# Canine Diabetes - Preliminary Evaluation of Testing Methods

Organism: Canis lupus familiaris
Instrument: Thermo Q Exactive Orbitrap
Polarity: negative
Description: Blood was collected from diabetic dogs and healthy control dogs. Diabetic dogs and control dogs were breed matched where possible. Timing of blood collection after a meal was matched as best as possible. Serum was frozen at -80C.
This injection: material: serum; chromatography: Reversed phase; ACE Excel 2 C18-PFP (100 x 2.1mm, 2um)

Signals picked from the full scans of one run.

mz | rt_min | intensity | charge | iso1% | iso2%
128.9805 | 0.62 | 2.9e5 | - | - | -
340.9372 | 0.62 | 1.5e5 | - | - | -
172.9703 | 0.62 | 9.6e4 | - | - | -
440.8861 | 0.62 | 9.2e4 | - | - | -
244.9278 | 0.62 | 7.3e4 | - | - | -
286.9347 | 0.62 | 7.3e4 | - | - | -
138.9649 | 0.62 | 5.5e4 | - | - | -
238.9130 | 0.62 | 5.4e4 | - | - | -
356.9058 | 0.62 | 5.1e4 | - | - | -
199.9810 | 0.62 | 4.3e4 | - | - | -
250.9426 | 0.62 | 3.9e4 | - | - | -
268.9526 | 0.63 | 4.4e5 | - | - | -
294.9533 | 0.63 | 1.8e5 | - | - | -
178.9573 | 0.63 | 1.4e5 | - | - | -
184.9702 | 0.63 | 7.0e4 | - | - | -
155.9915 | 0.63 | 6.2e4 | - | - | -
129.9756 | 0.63 | 4.6e4 | - | - | -
330.9063 | 0.64 | 5.1e4 | - | - | -
264.9344 | 0.65 | 3.4e5 | - | - | -
512.8790 | 0.65 | 2.8e5 | - | - | -
128.9597 | 0.65 | 2.7e5 | - | - | -
580.8674 | 0.65 | 2.3e5 | - | - | -
113.9808 | 0.65 | 1.4e5 | - | - | -
206.9727 | 0.66 | 2.8e5 | - | - | -
673.5998 | 0.68 | 1.6e5 | - | - | -
150.9829 | 0.68 | 1.5e5 | - | - | -
647.6380 | 0.68 | 8.3e4 | - | - | -
236.8451 | 0.69 | 3.8e5 | - | - | -
164.9095 | 0.69 | 3.8e5 | - | - | -
566.5842 | 0.69 | 2.9e5 | - | - | -
790.4285 | 0.69 | 2.5e5 | - | - | -
288.7691 | 0.70 | 4.0e5 | - | - | -
520.6048 | 0.70 | 3.0e5 | - | - | -
458.6508 | 0.70 | 3.0e5 | - | - | -
516.6099 | 0.70 | 2.7e5 | - | - | -
346.7280 | 0.70 | 2.2e5 | - | - | -
344.7310 | 0.71 | 4.4e5 | - | - | -
400.6922 | 0.71 | 4.2e5 | - | - | -
622.5458 | 0.71 | 3.1e5 | - | - | -
170.8549 | 0.71 | 2.6e5 | - | - | -
398.6947 | 0.71 | 1.7e5 | - | - | -
450.6652 | 0.71 | 1.5e5 | - | - | -
142.9985 | 0.72 | 3.8e5 | - | - | -
148.0616 | 0.72 | 3.5e5 | - | - | -
233.0240 | 0.72 | 2.9e5 | - | - | -
127.0036 | 0.72 | 2.7e5 | - | - | -
148.9438 | 0.72 | 2.5e5 | - | - | -
196.0144 | 0.72 | 2.3e5 | - | - | -
231.0093 | 0.72 | 2.3e5 | - | - | -
112.8962 | 0.72 | 2.1e5 | - | - | -
219.0445 | 0.72 | 2.0e5 | - | - | -
393.0815 | 0.72 | 2.0e5 | - | - | -
304.0702 | 0.73 | 4.4e5 | - | - | -
146.0590 | 0.73 | 4.2e5 | - | - | -
182.9501 | 0.73 | 3.2e5 | - | - | -
130.9986 | 0.73 | 2.9e5 | - | - | -
143.0462 | 0.73 | 1.1e5 | - | - | -
146.9937 | 0.73 | 9.2e4 | - | - | -
365.0899 | 0.74 | 4.4e5 | - | - | -
128.0354 | 0.74 | 3.9e5 | - | - | -
219.0145 | 0.74 | 3.5e5 | - | - | -
99.0084 | 0.74 | 3.4e5 | - | - | -
205.0353 | 0.74 | 2.8e5 | - | - | -
298.1141 | 0.74 | 2.6e5 | - | - | -
85.0290 | 0.74 | 2.2e5 | - | - | -
130.0226 | 0.74 | 8.8e4 | - | - | -
185.0042 | 0.74 | 8.7e4 | - | - | -
243.0254 | 0.75 | 4.1e5 | - | - | -
183.0069 | 0.75 | 4.0e5 | - | - | -
132.0302 | 0.75 | 3.9e5 | - | - | -
160.0382 | 0.75 | 3.9e5 | - | - | -
381.0851 | 0.75 | 3.5e5 | - | - | -
237.0252 | 0.75 | 3.2e5 | - | - | -
410.0992 | 0.75 | 3.1e5 | - | - | -
275.0540 | 0.75 | 2.4e5 | - | - | -
166.0277 | 0.75 | 2.1e5 | - | - | -
157.0087 | 0.75 | 1.8e5 | - | - | -
162.0409 | 0.75 | 1.1e5 | - | - | -
167.9974 | 0.75 | 4.2e5 | - | - | -
239.0413 | 0.75 | 4.1e5 | - | - | -
251.0410 | 0.75 | 4.0e5 | - | - | -
100.0163 | 0.75 | 3.9e5 | - | - | -
547.1700 | 0.75 | 3.7e5 | - | - | -
554.1593 | 0.75 | 3.6e5 | - | - | -
240.0333 | 0.75 | 3.4e5 | - | - | -
152.9958 | 0.75 | 3.1e5 | - | - | -
79.9565 | 0.75 | 3.0e5 | - | - | -
379.0692 | 0.75 | 2.7e5 | - | - | -
140.9862 | 0.75 | 2.1e5 | - | - | -
245.0430 | 0.75 | 1.9e5 | - | - | -
136.0074 | 0.75 | 9.1e4 | - | - | -
160.0320 | 0.75 | 7.4e4 | - | - | -
294.0696 | 0.76 | 4.2e5 | - | - | -
242.0793 | 0.76 | 3.6e5 | - | - | -
352.0941 | 0.76 | 2.9e5 | - | - | -
313.0420 | 0.76 | 2.2e5 | - | - | -
125.9908 | 0.76 | 2.1e5 | - | - | -
168.9812 | 0.76 | 2.0e5 | - | - | -
94.9805 | 0.76 | 2.0e5 | - | - | -
301.0039 | 0.76 | 2.0e5 | - | - | -
146.8667 | 0.76 | 1.7e5 | - | - | -
130.0510 | 0.76 | 1.5e5 | - | - | -
156.8954 | 0.77 | 4.1e5 | - | - | -
256.0597 | 0.77 | 3.8e5 | - | - | -
303.0020 | 0.77 | 2.1e5 | - | - | -
187.0190 | 0.77 | 1.9e5 | - | - | -
263.0192 | 0.77 | 1.7e5 | - | - | -
144.8697 | 0.77 | 1.6e5 | - | - | -
252.0661 | 0.77 | 1.5e5 | - | - | -
293.0318 | 0.77 | 1.4e5 | - | - | -
81.9778 | 0.77 | 1.1e5 | - | - | -
166.0343 | 0.78 | 4.0e5 | - | - | -
307.1151 | 0.78 | 2.4e5 | - | - | -
166.0177 | 0.78 | 2.2e5 | - | - | -
175.0851 | 0.78 | 1.1e5 | - | - | -
189.0519 | 0.78 | 1.1e5 | - | - | -
167.0125 | 0.78 | 7.8e4 | - | - | -
118.0226 | 0.78 | 3.9e4 | - | - | -
377.0856 | 0.79 | 4.2e5 | - | - | -
266.9812 | 0.79 | 3.9e5 | - | - | -
264.0836 | 0.79 | 3.0e5 | - | - | -
333.0594 | 0.79 | 1.9e5 | - | - | -
242.0431 | 0.79 | 1.6e5 | - | - | -
196.0286 | 0.79 | 1.2e5 | - | - | -
182.9970 | 0.79 | 9.9e4 | - | - | -
206.9024 | 0.79 | 9.1e4 | - | - | -
132.9465 | 0.79 | 8.3e4 | - | - | -
78.9854 | 0.79 | 7.7e4 | - | - | -
76.9585 | 0.79 | 6.1e4 | - | - | -
308.0989 | 0.80 | 3.8e5 | 1 | 14 | -
243.9838 | 0.80 | 3.8e5 | - | - | -
102.0558 | 0.80 | 3.7e5 | - | - | -
184.8637 | 0.80 | 3.5e5 | - | - | -
296.0621 | 0.80 | 2.6e5 | - | - | -
112.0153 | 0.80 | 1.9e5 | - | - | -
155.0213 | 0.80 | 1.8e5 | - | - | -
119.9472 | 0.80 | 9.3e4 | - | - | -
172.9704 | 0.80 | 8.3e4 | - | - | -
148.0253 | 0.80 | 7.9e4 | - | - | -
118.9518 | 0.80 | 6.1e4 | - | - | -
149.0093 | 0.81 | 3.8e5 | - | - | -
214.9957 | 0.81 | 3.1e5 | - | - | -
140.0101 | 0.81 | 2.7e5 | - | - | -
156.0295 | 0.81 | 1.8e5 | - | - | -
214.0389 | 0.81 | 1.4e5 | - | - | -
128.9806 | 0.81 | 1.3e5 | - | - | -
307.0849 | 0.81 | 9.6e4 | - | - | -
243.0178 | 0.81 | 6.4e4 | - | - | -
170.8710 | 0.81 | 5.5e4 | - | - | -
132.8681 | 0.81 | 4.5e4 | - | - | -
253.0570 | 0.83 | 3.6e5 | - | - | -
176.0427 | 0.83 | 2.8e5 | - | - | -
189.0881 | 0.83 | 2.7e5 | - | - | -
184.0746 | 0.83 | 2.4e5 | - | - | -
194.1034 | 0.83 | 1.9e5 | - | - | -
300.0393 | 0.83 | 1.7e5 | - | - | -
168.0335 | 0.83 | 1.7e5 | - | - | -
140.9128 | 0.83 | 1.5e5 | - | - | -
235.0095 | 0.83 | 1.3e5 | - | - | -
235.0465 | 0.83 | 1.1e5 | - | - | -
142.9101 | 0.83 | 1.1e5 | - | - | -
154.9284 | 0.83 | 8.7e4 | - | - | -
299.0985 | 0.83 | 7.3e4 | - | - | -
310.0777 | 0.83 | 7.1e4 | - | - | -
253.0200 | 0.83 | 7.1e4 | - | - | -
289.0696 | 0.83 | 6.5e4 | - | - | -
125.0245 | 0.83 | 5.1e4 | - | - | -
170.9444 | 0.83 | 5.0e4 | - | - | -
180.8811 | 0.83 | 5.0e4 | - | - | -
387.0777 | 0.83 | 4.9e4 | - | - | -
104.0352 | 0.83 | 4.9e4 | - | - | -
189.9993 | 0.83 | 4.6e4 | - | - | -
164.9272 | 0.84 | 4.0e5 | - | - | -
191.0562 | 0.84 | 3.4e5 | - | - | -
114.0197 | 0.84 | 3.2e5 | - | - | -
273.1206 | 0.84 | 3.1e5 | - | - | -
163.0614 | 0.84 | 2.6e5 | - | - | -
216.0102 | 0.84 | 1.9e5 | - | - | -
89.0093 | 0.84 | 1.7e5 | - | - | -
131.0099 | 0.84 | 1.7e5 | - | - | -
152.9864 | 0.84 | 1.6e5 | - | - | -
130.0147 | 0.84 | 1.5e5 | - | - | -
318.9921 | 0.84 | 1.1e5 | - | - | -
248.0212 | 0.84 | 1.0e5 | - | - | -
210.0079 | 0.84 | 8.4e4 | - | - | -
176.0201 | 0.84 | 8.3e4 | - | - | -
170.0572 | 0.84 | 7.5e4 | - | - | -
156.9158 | 0.84 | 7.5e4 | - | - | -
242.9865 | 0.84 | 6.1e4 | - | - | -
236.0773 | 0.84 | 5.2e4 | - | - | -
127.9991 | 0.84 | 4.5e4 | - | - | -
369.0672 | 0.84 | 4.4e4 | - | - | -
181.0717 | 0.85 | 2.2e5 | - | - | -
154.9189 | 0.85 | 2.1e5 | - | - | -
114.0561 | 0.85 | 2.0e5 | - | - | -
261.0422 | 0.85 | 1.9e5 | - | - | -
239.0772 | 0.85 | 1.8e5 | - | - | -
127.0514 | 0.85 | 1.8e5 | - | - | -
171.0427 | 0.85 | 1.7e5 | - | - | -
178.8842 | 0.85 | 1.7e5 | - | - | -
